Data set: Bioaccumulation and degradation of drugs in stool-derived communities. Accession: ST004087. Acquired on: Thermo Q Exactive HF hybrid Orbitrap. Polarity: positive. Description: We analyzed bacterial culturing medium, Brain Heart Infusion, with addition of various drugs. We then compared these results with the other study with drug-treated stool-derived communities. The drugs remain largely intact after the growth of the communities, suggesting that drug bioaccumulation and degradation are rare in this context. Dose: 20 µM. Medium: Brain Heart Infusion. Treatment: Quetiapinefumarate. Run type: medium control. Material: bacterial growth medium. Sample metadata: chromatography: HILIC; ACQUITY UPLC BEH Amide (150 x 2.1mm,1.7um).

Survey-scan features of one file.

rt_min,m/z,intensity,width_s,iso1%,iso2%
2.90,368.6977,9.2e5,2,-,-
2.90,363.2009,9.0e5,2,-,-
2.90,188.1394,8.7e5,2,-,-
2.90,489.2767,8.5e5,2,64,-
2.90,489.2308,8.5e5,3,-,-
2.90,306.1298,7.9e5,4,-,-
2.90,700.3259,6.7e5,3,-,-
2.90,263.6349,6.6e5,3,-,-
2.90,187.0714,6.2e5,3,-,-
2.90,323.1450,6.2e5,4,-,-
2.90,275.1352,5.2e5,4,-,-
2.90,265.1948,5.0e5,4,-,-
2.90,544.3211,4.8e5,2,-,-
2.90,240.0969,4.7e5,3,-,-
2.90,449.1880,4.3e5,2,-,-
2.90,544.7725,4.3e5,2,-,-
2.90,437.2144,4.3e5,2,-,-
2.90,418.1930,3.9e5,5,-,-
2.90,413.2145,3.8e5,2,-,-
2.90,473.2908,3.5e5,3,-,-
2.90,448.2767,3.4e5,4,-,-
2.90,310.1763,4.2e6,2,15,-
2.90,373.1720,3.6e6,2,-,-
2.90,328.1062,3.5e6,2,-,-
2.90,259.1401,3.4e6,4,11,-
2.90,74.0242,3.0e6,2,-,-
2.90,405.7113,1.1e6,2,46,-
2.90,522.2670,9.3e5,2,-,-
2.90,406.1823,8.9e5,2,-,-
2.90,304.6517,8.1e5,2,-,-
2.90,208.0817,7.8e5,2,-,-
2.90,523.2251,7.4e5,2,-,-
2.90,306.6896,6.5e5,2,-,-
2.90,339.1403,5.8e5,2,-,-
2.90,581.8152,5.6e5,2,-,-
2.90,388.1830,5.4e5,3,-,-
2.90,597.3069,4.0e5,4,-,-
2.90,132.0657,4.0e5,2,-,-
2.91,157.1085,4.5e6,2,-,-
2.91,324.0594,3.5e6,2,-,-
